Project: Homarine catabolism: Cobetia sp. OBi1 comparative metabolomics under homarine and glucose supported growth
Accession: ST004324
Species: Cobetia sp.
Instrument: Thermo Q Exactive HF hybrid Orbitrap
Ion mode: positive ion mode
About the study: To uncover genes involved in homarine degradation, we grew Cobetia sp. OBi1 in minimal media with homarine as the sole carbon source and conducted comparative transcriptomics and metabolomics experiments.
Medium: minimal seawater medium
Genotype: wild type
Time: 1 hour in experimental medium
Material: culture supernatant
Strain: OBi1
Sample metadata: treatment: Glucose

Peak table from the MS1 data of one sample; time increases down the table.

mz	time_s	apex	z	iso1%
240.104	667	2.4e4	-	-
149.059	667	2.2e4	-	-
150.014	667	1.9e4	-	-
340.349	667	1.8e4	-	-
197.017	667	1.8e4	-	-
67.042	668	3.7e4	-	-
122.547	668	2.5e4	-	-
107.050	668	1.8e4	-	-
227.034	669	3.2e4	-	-
241.111	669	3.1e4	-	-
387.163	669	2.3e4	-	-
230.917	669	2.0e4	-	-
85.029	669	1.9e4	-	-
171.077	670	7.9e4	-	-
219.098	670	3.3e4	-	-
242.105	670	1.8e4	-	-
268.061	671	2.2e4	-	-
216.113	671	2.1e4	-	-
100.051	671	2.0e4	-	-
398.041	672	6.3e4	-	-
207.998	672	2.3e4	-	-
114.111	672	2.0e4	-	-
452.106	672	1.9e4	-	-
226.038	673	1.2e5	-	-
97.065	673	2.4e4	-	-
251.985	674	2.5e4	-	-
122.027	674	2.2e4	-	-
343.155	674	1.9e4	-	-
181.011	675	4.2e4	-	-
235.081	675	2.1e4	-	-
126.103	676	2.3e4	-	-
82.053	676	2.2e4	-	-
278.995	676	1.8e4	-	-
128.107	678	1.7e4	-	-
103.087	679	6.3e4	-	-
86.097	679	2.4e4	-	-
340.349	679	2.2e4	-	-
221.017	679	2.1e4	-	-
85.040	679	2.0e4	-	-
144.081	680	2.1e4	-	-
